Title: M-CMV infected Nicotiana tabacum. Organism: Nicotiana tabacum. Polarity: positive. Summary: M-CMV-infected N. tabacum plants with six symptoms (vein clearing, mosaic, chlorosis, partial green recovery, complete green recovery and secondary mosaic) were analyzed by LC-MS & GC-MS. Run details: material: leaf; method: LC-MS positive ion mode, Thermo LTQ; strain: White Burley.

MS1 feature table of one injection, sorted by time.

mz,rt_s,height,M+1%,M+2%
583.8,147,3.4e4,26,-
345.3,147,1.3e4,-,-
558.5,147,1.0e4,-,-
189.2,148,3.8e4,-,-
172.1,148,2.0e4,-,-
272.3,148,3.7e4,21,-
308.2,148,2.3e4,-,-
310.2,148,1.3e4,-,-
242.2,148,1.1e4,-,-
355.0,148,3.2e4,21,-
216.1,148,2.0e4,-,-
372.1,148,1.9e4,40,-
377.3,148,1.1e4,-,-
403.3,148,1.0e4,-,-
330.3,149,1.8e4,-,-
333.4,149,1.3e4,-,-
162.1,149,1.6e4,-,-
334.3,149,1.4e4,-,-
246.2,149,1.3e4,-,-
416.4,149,1.1e4,-,-
295.1,150,4.0e4,-,-
496.5,150,2.3e4,-,-
369.1,150,1.5e4,31,-
497.5,150,1.3e4,42,-
85.1,150,2.2e4,-,-
116.0,150,1.8e4,-,-
294.1,150,9.9e3,-,-
296.0,151,2.0e4,-,-
718.4,151,1.3e4,29,-
274.1,151,1.2e4,-,-
539.3,151,1.1e4,-,-
405.5,151,1.0e4,-,-
392.0,152,4.8e4,33,-
218.2,152,2.9e4,-,-
276.1,152,1.6e4,-,-
271.2,152,1.2e4,-,-
249.1,152,1.0e4,-,-
201.0,152,4.0e4,-,-
301.2,152,3.9e4,-,-
305.2,152,2.6e4,-,-
281.2,152,2.2e4,-,-
258.3,152,2.0e4,-,-
426.2,152,1.6e4,-,-
285.3,152,1.5e4,-,-
286.3,152,1.5e4,-,-
315.3,152,1.3e4,-,-
414.4,152,1.2e4,-,-
413.4,153,1.9e4,-,-
356.2,153,1.2e4,-,-
314.2,153,1.1e4,-,-
578.3,153,2.0e4,44,-
355.3,153,1.7e4,-,-
390.0,153,1.4e4,-,-
578.5,153,2.3e4,-,-
353.2,153,1.4e4,-,-
540.2,153,1.0e4,50,-
323.2,153,1.0e4,-,-
668.0,153,1.0e4,59,20
383.3,153,9.9e3,-,-
350.2,153,9.6e3,-,-
303.5,154,1.9e4,-,-
232.1,154,2.3e4,-,-
344.1,154,1.3e4,-,-
366.3,155,1.9e4,-,-
429.3,155,1.3e4,-,-
104.1,155,1.1e4,-,-
540.5,155,1.1e4,-,-
95.5,156,5.5e4,-,-
381.3,156,1.5e4,-,-
234.1,157,2.4e4,-,-
252.1,157,1.8e4,-,-
288.2,157,1.8e4,-,-
365.3,157,1.7e4,-,-
536.2,157,9.4e3,-,-
105.9,157,4.0e4,-,-
179.2,157,3.5e4,-,-
219.1,157,3.5e4,-,-
221.2,157,2.2e4,-,-
484.0,157,2.1e4,-,-
725.4,157,1.9e4,38,-
251.1,157,1.9e4,-,-
214.1,157,1.9e4,-,-
363.3,157,1.8e4,-,-
143.1,157,1.8e4,-,-
220.1,157,1.5e4,-,-
94.1,157,1.3e4,-,-
228.2,157,1.2e4,-,-
427.4,157,1.2e4,-,-
403.3,157,1.2e4,-,-
235.1,157,1.1e4,-,-
322.4,157,1.0e4,-,-
328.3,157,9.8e3,-,-
409.3,158,5.4e4,28,-
631.3,158,3.9e4,36,15
545.1,158,3.0e4,31,15
225.1,158,1.8e4,-,-
140.1,158,1.3e4,-,-
450.3,158,1.3e4,-,-
636.5,158,9.8e3,-,-
289.4,158,1.1e4,-,-
